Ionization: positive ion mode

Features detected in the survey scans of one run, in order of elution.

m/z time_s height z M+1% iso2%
601.564 1011 2.7e1 - - -
587.516 1011 2.2e1 - - -
710.670 1011 2.0e1 - - -
170.101 1011 1.8e1 - - -
705.706 1011 1.4e1 - - -
511.496 1011 1.3e1 - - -
604.587 1011 4.0e1 - - -
149.935 1011 1.0e1 - - -
596.606 1012 3.8e1 - - -
591.553 1012 2.8e1 - - -
665.646 1012 2.6e1 - - -
645.597 1012 2.5e1 - - -
589.548 1012 2.3e1 - - -
518.470 1012 1.4e1 - - -
610.620 1012 4.3e1 - - -
273.172 1012 3.6e1 - - -
574.520 1012 3.1e1 - - -
697.654 1012 1.8e1 - - -
745.686 1012 1.2e1 - - -
621.605 1013 4.0e1 - - -
706.687 1013 3.4e1 - - -
681.621 1013 2.3e1 - - -
553.558 1013 1.8e1 - - -
624.626 1013 4.5e1 - - -
678.682 1013 4.5e1 - - -
648.638 1013 4.2e1 - - -
630.594 1013 3.6e1 - - -
637.640 1013 2.9e1 - - -
524.519 1013 2.8e1 - - -
669.611 1013 2.5e1 - - -
521.491 1013 1.9e1 - - -
215.131 1013 1.5e1 - - -
582.598 1014 4.0e1 - - -
540.545 1014 2.7e1 - - -
539.521 1014 2.1e1 - - -
715.677 1014 1.3e1 - - -
468.453 1014 8.1e0 - - -
604.576 1014 3.9e1 - - -
642.570 1014 2.5e1 - - -
639.562 1014 2.2e1 - - -
171.153 1014 1.6e1 - - -
415.298 1014 1.0e1 - - -
590.555 1015 3.7e1 - - -
562.529 1015 3.2e1 - - -
674.633 1015 3.2e1 - - -
603.562 1015 3.2e1 - - -
704.700 1015 2.8e1 - - -
560.514 1015 2.3e1 - - -
747.708 1015 1.4e1 - - -
740.695 1015 1.3e1 - - -
483.455 1015 9.1e0 - - -
579.566 1015 3.4e1 - - -
522.499 1015 2.1e1 - - -
541.544 1015 1.1e1 - - -
149.930 1015 9.1e0 - - -
624.647 1016 3.9e1 - - -
662.655 1016 3.5e1 - - -
551.529 1016 2.5e1 - - -
687.657 1016 1.7e1 - - -
660.635 1016 3.9e1 - - -
393.308 1016 2.8e1 - - -
124.088 1016 1.4e1 - - -
136.020 1016 1.3e1 - - -
713.667 1016 1.0e1 - - -
182.195 1017 3.6e1 - - -
673.632 1017 2.3e1 - - -
597.613 1017 1.8e1 - - -
507.477 1017 1.4e1 - - -
157.089 1017 9.1e0 - - -
609.616 1017 3.7e1 - - -
643.576 1017 2.0e1 - - -
496.476 1017 2.0e1 - - -
526.429 1017 1.5e1 - - -
468.456 1017 9.1e0 - - -
274.169 1017 7.1e0 - - -
644.611 1018 3.5e1 - - -
182.193 1018 3.0e1 - - -
575.538 1018 2.0e1 - - -
512.526 1018 1.5e1 - - -
112.020 1018 7.1e0 - - -
593.582 1018 3.5e1 - - -
679.695 1018 2.2e1 - - -
628.564 1019 2.5e1 - - -
697.639 1019 4.1e1 - - -
303.304 1019 3.8e1 - - -
360.330 1019 3.6e1 1 39 -
146.989 1019 3.6e1 - - -
175.152 1019 3.0e1 - - -
211.175 1019 2.5e1 - - -
268.264 1019 1.8e1 - - -
557.481 1019 1.4e1 - - -
191.150 1019 1.4e1 - - -
663.463 1019 9.1e0 - - -
341.353 1020 2.7e1 - - -
581.591 1020 2.4e1 - - -
105.957 1020 1.4e1 - - -
394.328 1020 7.1e0 - - -
558.487 1021 1.5e1 - - -
597.515 1021 1.3e1 - - -
656.596 1021 2.5e1 - - -
551.538 1022 2.9e1 - - -
692.704 1022 2.8e1 - - -
587.518 1022 2.2e1 - - -
528.550 1022 1.7e1 - - -
532.503 1022 1.6e1 - - -
541.566 1022 1.5e1 - - -
355.294 1022 1.5e1 - - -
659.614 1022 3.0e1 - - -
600.528 1022 2.3e1 - - -
215.127 1022 2.1e1 - - -
646.629 1023 4.6e1 - - -
524.513 1023 3.5e1 - - -
570.480 1023 2.4e1 - - -
584.623 1023 1.7e1 - - -
542.571 1023 1.5e1 - - -
182.197 1023 4.5e1 - - -
616.580 1023 3.6e1 - - -
587.530 1023 3.4e1 - - -
579.569 1023 3.1e1 - - -
645.608 1023 2.9e1 - - -
736.712 1023 2.4e1 - - -
716.702 1023 2.2e1 - - -
750.715 1023 1.8e1 - - -
543.466 1023 1.4e1 - - -
680.667 1024 4.0e1 - - -
605.567 1024 3.8e1 - - -
577.543 1024 3.5e1 - - -
615.544 1024 3.2e1 - - -
574.537 1024 3.1e1 - - -
553.552 1024 3.1e1 - - -
549.514 1024 2.6e1 - - -
510.491 1024 2.6e1 - - -
158.971 1024 1.6e1 - - -
591.559 1024 4.3e1 - - -
672.613 1024 3.8e1 - - -
548.510 1024 3.7e1 - - -
526.526 1024 3.3e1 - - -
696.658 1025 3.4e1 - - -
631.598 1025 3.0e1 - - -
598.538 1025 2.8e1 - - -
525.520 1025 2.2e1 - - -
129.992 1025 2.0e1 - - -
494.475 1025 1.5e1 - - -
359.230 1025 1.3e1 - - -
111.018 1025 1.3e1 - - -
593.580 1025 4.4e1 - - -
570.470 1025 3.2e1 - - -
732.726 1025 2.8e1 - - -
508.482 1025 2.5e1 - - -
393.312 1025 2.3e1 - - -
762.738 1025 2.2e1 - - -
473.346 1025 9.1e0 - - -
619.594 1026 3.9e1 - - -
747.526 1026 3.5e1 - - -
521.486 1026 2.4e1 - - -
146.987 1026 4.2e1 - - -
704.692 1026 3.8e1 - - -
730.710 1026 3.4e1 - - -
549.522 1026 3.3e1 - - -
522.495 1026 3.1e1 - - -
611.628 1026 2.9e1 - - -
697.647 1026 2.1e1 - - -
406.332 1026 1.8e1 - - -
265.969 1027 2.9e1 - - -
506.475 1027 2.1e1 - - -
505.445 1027 1.9e1 - - -
743.689 1027 1.8e1 - - -
438.387 1027 1.3e1 - - -
105.954 1027 1.1e1 - - -
670.625 1027 3.4e1 - - -
597.621 1027 3.1e1 - - -
621.606 1028 4.3e1 - - -
663.661 1028 3.4e1 - - -
532.479 1028 2.8e1 - - -
355.280 1028 1.9e1 - - -
484.480 1028 1.7e1 - - -
740.704 1028 1.7e1 - - -
529.545 1028 9.1e0 - - -
553.542 1028 3.3e1 - - -
702.670 1028 3.2e1 - - -
498.505 1028 2.9e1 - - -
685.215 1028 2.5e1 - - -
711.663 1028 2.2e1 - - -
480.460 1028 2.1e1 - - -
493.465 1028 1.2e1 - - -
678.679 1029 4.5e1 - - -
526.537 1029 3.2e1 - - -
675.650 1029 3.0e1 - - -
601.545 1029 3.0e1 - - -
537.510 1029 2.8e1 - - -
686.212 1029 2.6e1 - - -
393.304 1029 1.7e1 - - -
554.577 1029 4.1e1 - - -
615.550 1029 3.2e1 - - -
684.199 1029 2.8e1 - - -
657.599 1029 2.8e1 - - -
658.621 1030 4.2e1 - - -
692.679 1030 3.7e1 - - -
534.500 1030 3.3e1 - - -
640.593 1030 2.9e1 - - -
518.459 1030 1.7e1 - - -
647.617 1030 4.6e1 - - -
563.531 1030 3.3e1 - - -
575.529 1030 2.8e1 - - -
526.434 1030 2.8e1 - - -
103.959 1030 2.4e1 - - -
735.685 1030 1.5e1 - - -
768.707 1030 1.5e1 - - -
490.426 1030 1.4e1 - - -
149.028 1030 1.4e1 - - -
529.454 1030 1.3e1 - - -
540.557 1031 3.9e1 - - -
522.507 1031 3.6e1 - - -
686.636 1031 3.3e1 - - -
441.306 1031 3.0e1 - - -
217.109 1031 2.7e1 - - -
226.955 1031 2.7e1 - - -
573.500 1031 2.4e1 - - -
158.966 1031 1.9e1 - - -
414.284 1031 1.1e1 - - -
605.439 1031 5.9e0 - - -
579.566 1031 4.4e1 - - -
487.369 1031 3.8e1 - - -
626.645 1031 3.8e1 - - -
684.637 1031 3.2e1 - - -
686.653 1031 2.8e1 - - -
683.634 1031 2.5e1 - - -
613.531 1031 2.2e1 - - -
598.512 1031 2.0e1 - - -
536.519 1032 4.6e1 - - -
577.552 1032 3.6e1 - - -
597.609 1032 2.9e1 - - -
129.992 1032 2.2e1 - - -
575.410 1032 2.1e1 - - -
511.506 1032 2.1e1 - - -
750.753 1032 1.9e1 - - -
112.114 1032 1.2e1 - - -
633.598 1032 4.2e1 - - -
587.533 1032 2.5e1 - - -
737.680 1032 1.7e1 - - -
557.576 1032 1.2e1 - - -
619.594 1033 4.4e1 - - -
565.541 1033 3.9e1 - - -
546.494 1033 3.4e1 - - -
413.277 1033 3.1e1 - - -
571.504 1033 2.4e1 - - -
528.553 1033 1.6e1 - - -
635.621 1034 4.1e1 - - -
714.675 1034 2.6e1 - - -
730.704 1034 2.2e1 - - -
559.496 1034 2.0e1 - - -
406.334 1034 1.8e1 - - -
556.456 1034 1.0e1 - - -
551.526 1034 3.9e1 - - -
673.635 1034 3.3e1 - - -
724.689 1034 2.8e1 - - -
671.603 1034 2.2e1 - - -
304.984 1034 1.8e1 - - -
668.636 1035 3.9e1 - - -
675.640 1035 3.5e1 - - -
547.492 1035 3.0e1 - - -
508.489 1035 2.8e1 - - -
355.289 1035 2.5e1 - - -
523.504 1035 2.5e1 - - -
699.633 1035 2.2e1 - - -
170.102 1035 1.9e1 - - -
484.486 1035 1.8e1 - - -
611.502 1035 1.2e1 - - -
392.300 1035 8.1e0 - - -
688.662 1035 3.5e1 - - -
520.487 1035 2.3e1 - - -
721.709 1035 2.1e1 - - -
538.523 1036 4.2e1 - - -
575.521 1036 3.2e1 - - -
614.552 1036 2.9e1 - - -
764.529 1036 1.4e1 1 71 -
111.019 1036 1.2e1 - - -
171.150 1036 9.1e0 - - -
633.609 1036 4.3e1 - - -
563.522 1036 3.2e1 - - -
734.701 1036 2.4e1 - - -
102.091 1036 1.8e1 - - -
422.373 1036 1.3e1 - - -
589.549 1037 3.6e1 - - -
686.665 1037 3.5e1 - - -
728.700 1037 2.5e1 - - -
215.131 1037 2.0e1 - - -
533.468 1037 2.0e1 - - -
603.559 1037 3.7e1 - - -
217.112 1037 3.1e1 - - -
555.571 1037 2.7e1 - - -
712.668 1037 2.5e1 - - -
690.675 1038 4.2e1 - - -
443.343 1038 3.4e1 - - -
663.466 1038 1.6e1 - - -
609.604 1038 4.1e1 - - -
498.504 1038 2.7e1 - - -
229.149 1038 1.1e1 - - -
684.644 1039 4.3e1 - - -
124.088 1039 1.8e1 - - -
452.412 1039 1.3e1 - - -
149.028 1039 1.2e1 - - -
628.570 1039 4.5e1 - - -
588.549 1039 3.8e1 - - -
689.656 1039 3.5e1 - - -
663.645 1039 3.4e1 - - -
567.567 1039 3.1e1 - - -
696.653 1039 2.4e1 - - -
514.533 1039 1.2e1 - - -
602.558 1040 4.4e1 - - -
574.530 1040 3.6e1 - - -
730.690 1040 2.9e1 - - -
732.721 1040 2.6e1 - - -
639.663 1040 2.4e1 - - -
718.727 1040 2.4e1 - - -
421.343 1040 1.9e1 - - -
685.620 1040 1.9e1 - - -
105.959 1040 1.7e1 - - -
688.670 1040 3.9e1 - - -
577.554 1040 3.2e1 - - -
158.971 1040 2.4e1 - - -
530.472 1040 9.1e0 - - -
301.157 1040 8.2e0 - - -
413.285 1041 2.8e1 - - -
587.528 1041 2.8e1 - - -
601.544 1041 3.9e1 - - -
629.577 1041 3.3e1 - - -
641.584 1041 2.9e1 - - -
736.710 1041 2.5e1 - - -
761.720 1041 1.6e1 - - -
149.937 1041 1.3e1 - - -
173.091 1041 7.1e0 - - -
548.520 1042 4.3e1 - - -
704.696 1042 3.8e1 - - -
705.680 1042 2.1e1 - - -
688.657 1042 4.1e1 - - -
537.511 1042 2.5e1 - - -
570.596 1042 2.4e1 - - -
518.469 1042 1.6e1 - - -
637.635 1043 4.2e1 - - -
567.551 1043 4.1e1 - - -
507.464 1043 1.6e1 - - -
645.598 1043 4.5e1 - - -
591.565 1043 4.4e1 - - -
689.665 1043 4.4e1 - - -
677.667 1043 3.2e1 - - -
573.520 1043 2.9e1 - - -
521.485 1043 2.1e1 - - -
492.452 1043 1.6e1 - - -
754.732 1043 1.1e1 - - -
658.614 1044 4.6e1 - - -
663.654 1044 4.6e1 - - -
581.584 1044 4.4e1 - - -
603.569 1044 4.4e1 - - -
536.511 1044 3.6e1 - - -
549.506 1044 2.5e1 - - -
339.356 1044 2.5e1 - - -
559.491 1044 2.1e1 - - -
532.476 1044 2.0e1 - - -
217.108 1044 2.4e1 - - -
699.642 1044 2.0e1 - - -
526.533 1045 4.7e1 - - -
182.195 1045 4.2e1 - - -
600.534 1045 2.8e1 - - -
541.561 1045 2.6e1 - - -
535.501 1045 2.5e1 - - -
498.503 1045 2.5e1 - - -
215.134 1045 1.9e1 - - -
103.959 1045 1.9e1 - - -
105.957 1045 9.1e0 - - -
553.549 1045 3.8e1 - - -
601.542 1046 3.4e1 - - -
659.612 1046 2.9e1 - - -
611.632 1046 1.9e1 - - -
726.666 1046 1.3e1 - - -
803.732 1046 7.9e0 - - -
579.555 1046 4.2e1 - - -
551.532 1046 3.8e1 - - -
510.507 1046 3.4e1 - - -
537.518 1046 2.8e1 - - -
413.277 1046 2.5e1 - - -
523.503 1046 2.4e1 - - -
547.508 1046 2.4e1 - - -
711.677 1046 1.9e1 - - -
716.694 1047 3.5e1 - - -
688.672 1047 3.5e1 - - -
655.590 1047 2.5e1 - - -
736.676 1047 2.0e1 - - -
124.092 1047 1.6e1 - - -
500.507 1047 1.5e1 - - -
750.522 1047 1.4e1 - - -
617.567 1047 3.8e1 - - -
589.542 1047 3.7e1 - - -
661.642 1047 3.5e1 - - -
524.512 1047 3.5e1 - - -
722.708 1047 3.3e1 - - -
628.559 1047 3.2e1 - - -
708.684 1047 3.1e1 - - -
686.644 1047 3.1e1 - - -
391.287 1047 1.9e1 - - -
